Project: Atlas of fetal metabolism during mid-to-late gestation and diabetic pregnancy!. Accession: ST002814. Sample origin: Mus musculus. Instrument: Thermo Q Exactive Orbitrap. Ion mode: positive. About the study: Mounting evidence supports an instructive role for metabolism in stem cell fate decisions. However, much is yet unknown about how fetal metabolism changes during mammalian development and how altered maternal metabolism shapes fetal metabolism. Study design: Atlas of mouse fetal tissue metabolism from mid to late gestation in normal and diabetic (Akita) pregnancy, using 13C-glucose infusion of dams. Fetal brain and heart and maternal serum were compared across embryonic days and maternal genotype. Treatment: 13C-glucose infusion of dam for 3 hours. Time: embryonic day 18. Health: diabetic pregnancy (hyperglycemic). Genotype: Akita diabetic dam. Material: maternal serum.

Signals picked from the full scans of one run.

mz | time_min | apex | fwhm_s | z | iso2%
590.3583 | 2.11 | 1.3e5 | 33 | - | -
282.2157 | 2.16 | 3.2e5 | 21 | - | -
283.1517 | 2.16 | 3.2e5 | 15 | - | -
280.1352 | 2.16 | 2.9e5 | 15 | - | -
585.5307 | 2.16 | 2.5e5 | 21 | - | -
137.0804 | 2.16 | 2.2e5 | 39 | - | -
439.3514 | 2.16 | 2.1e5 | 33 | - | -
296.2939 | 2.16 | 1.4e5 | 24 | - | -
280.2168 | 2.16 | 1.1e5 | 27 | - | -
217.1539 | 2.16 | 1.0e5 | 39 | - | -
203.1270 | 2.16 | 9.7e4 | 49 | - | -
146.1171 | 2.21 | 2.6e5 | 42 | - | -
195.0839 | 2.21 | 1.6e5 | 51 | - | -
115.0945 | 2.21 | 9.8e4 | 33 | - | -
161.1361 | 2.21 | 7.4e4 | 18 | - | -
173.1280 | 2.26 | 3.0e5 | 36 | - | -
156.1015 | 2.26 | 2.6e5 | 61 | - | -
197.0930 | 2.26 | 1.8e5 | 39 | - | -
251.0477 | 2.26 | 1.4e5 | 49 | - | -
362.2030 | 2.26 | 8.5e4 | 30 | - | -
125.0959 | 2.26 | 6.5e4 | 21 | - | -
222.0519 | 2.31 | 3.2e5 | 39 | - | -
202.0525 | 2.31 | 1.3e5 | 37 | - | -
260.1481 | 2.31 | 7.5e4 | 33 | - | -
218.1743 | 2.36 | 3.2e5 | 33 | - | -
192.0911 | 2.36 | 1.9e5 | 21 | - | -
141.1018 | 2.36 | 1.2e5 | 30 | - | -
191.1635 | 2.36 | 9.7e4 | 115 | - | -
210.1094 | 2.36 | 9.4e4 | 34 | - | -
252.1051 | 2.36 | 9.1e4 | 52 | - | -
246.1326 | 2.36 | 8.2e4 | 33 | - | -
473.3389 | 2.36 | 7.5e4 | 24 | - | -
436.1583 | 2.41 | 6.1e4 | 44 | - | -
429.3127 | 2.41 | 5.7e4 | 37 | - | -
162.1119 | 2.46 | 1.3e5 | 46 | - | -
127.0500 | 2.46 | 1.1e5 | 40 | - | -
298.0959 | 2.46 | 1.0e5 | 40 | - | -
83.0850 | 2.46 | 7.2e4 | 15 | - | -
214.1065 | 2.46 | 5.7e4 | 40 | - | -
404.3257 | 2.51 | 3.4e5 | 21 | - | -
